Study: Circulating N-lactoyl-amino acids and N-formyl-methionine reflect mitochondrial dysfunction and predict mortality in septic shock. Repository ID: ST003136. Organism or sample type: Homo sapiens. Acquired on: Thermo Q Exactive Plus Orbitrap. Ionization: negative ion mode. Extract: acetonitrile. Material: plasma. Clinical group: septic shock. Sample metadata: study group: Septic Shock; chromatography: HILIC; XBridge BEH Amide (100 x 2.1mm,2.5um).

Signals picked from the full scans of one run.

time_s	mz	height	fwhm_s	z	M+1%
125	329.657	9.9e4	12	-	-
125	448.209	6.4e4	21	-	-
125	588.324	6.4e4	17	-	-
125	483.079	3.7e4	9	-	-
126	142.917	6.4e5	12	-	-
126	89.025	6.0e5	10	-	-
126	605.339	2.8e5	19	-	-
126	151.051	1.6e5	7	-	-
126	169.850	1.1e5	20	-	-
126	451.138	1.0e5	33	-	-
126	161.009	9.2e4	13	-	-
126	270.929	7.7e4	8	-	-
126	353.064	7.0e4	16	-	-
126	352.150	5.9e4	9	-	-
126	95.014	5.0e4	28	-	-
126	311.222	4.8e4	23	-	-
127	115.004	5.7e5	8	-	-
127	353.190	4.2e5	32	1	22
127	146.987	1.1e5	9	-	-
127	160.843	1.1e5	12	-	-
127	331.655	1.0e5	10	-	-
127	87.007	9.0e4	27	-	-
127	317.099	9.0e4	15	-	-
127	119.050	7.7e4	20	-	-
127	162.841	6.8e4	8	-	-
127	268.931	6.1e4	12	-	-
127	214.018	5.2e4	12	-	-
128	83.025	5.8e5	13	-	-
128	180.827	5.3e5	9	-	-
128	222.765	2.2e5	15	-	-
128	562.316	2.0e5	19	-	-
128	224.763	1.5e5	20	-	-
128	435.125	1.4e5	8	-	-
128	458.070	1.1e5	16	-	-
128	524.089	1.1e5	15	-	-
128	576.249	8.5e4	12	-	-
128	337.004	8.3e4	12	-	-
128	339.002	8.1e4	9	-	-
128	200.797	8.1e4	10	-	-
128	163.112	8.1e4	29	-	-
128	294.688	7.8e4	12	-	-
128	484.076	7.6e4	24	-	-
128	295.808	4.7e4	38	-	-
128	581.366	4.7e4	15	-	-
128	120.057	4.1e4	14	-	-
129	182.825	1.0e6	10	-	-
129	140.919	6.8e5	9	-	-
129	73.030	6.3e5	9	-	-
129	107.050	6.1e5	5	-	-
129	184.823	4.2e5	12	-	-
129	100.004	4.2e5	16	-	-
129	435.054	3.3e5	14	-	-
129	435.061	2.9e5	10	-	-
129	354.141	2.4e5	32	-	-
129	455.175	1.8e5	17	-	-
129	444.037	1.3e5	13	-	-
129	198.799	1.3e5	12	-	-
129	108.274	1.1e5	16	-	-
129	176.850	1.1e5	13	-	-
129	108.773	1.0e5	16	-	-
129	524.279	8.9e4	22	-	-
129	391.286	8.8e4	26	-	-
129	158.845	7.6e4	10	-	-
129	358.104	7.2e4	20	-	-
129	353.255	7.2e4	19	-	-
129	88.543	6.6e4	29	-	-
129	122.025	6.1e4	25	-	-
129	177.869	5.3e4	9	-	-
129	305.186	5.3e4	18	-	-
129	650.368	4.6e4	12	-	-
129	137.036	4.2e4	44	-	-
131	72.993	7.3e5	10	-	-
131	353.132	5.0e5	29	1	17
131	353.382	3.1e5	27	-	-
131	352.935	2.8e5	8	-	-
131	179.844	2.1e5	15	-	-
131	175.025	1.9e5	32	-	-
131	131.071	1.7e5	3	-	-
131	447.206	1.7e5	23	-	-
131	353.119	1.5e5	28	-	-
131	562.969	1.2e5	13	-	-
131	301.683	1.1e5	12	-	-
131	196.801	1.0e5	8	-	-
131	336.160	9.0e4	7	-	-
131	156.012	8.4e4	43	-	-
131	432.781	7.8e4	8	-	-
131	220.767	7.6e4	21	-	-
131	168.086	7.0e4	19	-	-
131	510.253	5.6e4	15	-	-
131	602.347	5.3e4	6	-	-
131	154.999	4.9e4	10	-	-
131	197.057	4.7e4	11	-	-
132	150.056	4.8e5	10	-	-
132	71.014	2.5e5	12	-	-
132	375.605	2.1e5	14	-	-
132	114.986	1.9e5	15	-	-
132	178.984	1.9e5	15	-	-
132	485.059	1.4e5	17	-	-
132	232.975	1.3e5	8	-	-
132	473.041	1.2e5	14	-	-
